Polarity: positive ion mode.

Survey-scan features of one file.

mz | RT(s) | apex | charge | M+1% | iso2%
220.872 | 660 | 1.1e4 | - | - | -
131.082 | 660 | 9.8e3 | - | - | -
182.985 | 660 | 6.0e4 | - | - | -
271.916 | 660 | 2.6e4 | - | - | -
236.939 | 660 | 1.2e4 | - | - | -
323.878 | 660 | 7.2e3 | - | - | -
111.968 | 663 | 1.6e4 | - | - | -
219.896 | 663 | 7.9e3 | - | - | -
261.898 | 663 | 6.3e3 | - | - | -
142.082 | 664 | 1.9e4 | - | - | -
142.969 | 664 | 1.8e4 | - | - | -
261.895 | 664 | 6.3e3 | - | - | -
255.942 | 665 | 1.3e4 | - | - | -
219.899 | 665 | 7.4e3 | - | - | -
97.968 | 666 | 2.8e4 | - | - | -
219.896 | 667 | 7.9e3 | - | - | -
289.927 | 668 | 6.3e3 | - | - | -
258.887 | 669 | 8.9e3 | - | - | -
271.913 | 671 | 1.7e4 | - | - | -
355.040 | 671 | 6.0e3 | - | - | -
218.974 | 673 | 8.0e3 | - | - | -
255.942 | 675 | 1.3e4 | - | - | -
271.916 | 677 | 1.4e4 | - | - | -
236.073 | 680 | 3.9e4 | - | - | -
236.939 | 681 | 1.0e4 | - | - | -
218.971 | 681 | 6.2e3 | - | - | -
218.974 | 682 | 6.9e3 | - | - | -
219.899 | 684 | 6.6e3 | - | - | -
215.092 | 688 | 8.6e3 | - | - | -
236.070 | 688 | 4.2e4 | - | - | -
316.054 | 690 | 4.5e4 | - | - | -
88.951 | 690 | 3.3e4 | - | - | -
77.037 | 690 | 2.7e4 | - | - | -
198.939 | 690 | 1.8e4 | - | - | -
100.110 | 690 | 1.5e4 | - | - | -
220.872 | 690 | 1.4e4 | - | - | -
338.342 | 690 | 1.4e4 | - | - | -
350.832 | 690 | 1.3e4 | - | - | -
368.842 | 690 | 7.4e3 | - | - | -
218.974 | 690 | 6.8e3 | - | - | -
142.973 | 691 | 1.9e4 | - | - | -
165.046 | 693 | 7.6e3 | 2 | 21 | -
271.916 | 693 | 1.1e4 | - | - | -
231.907 | 711 | 6.5e3 | - | - | -
165.044 | 713 | 7.4e3 | - | - | -
236.936 | 715 | 7.0e3 | - | - | -
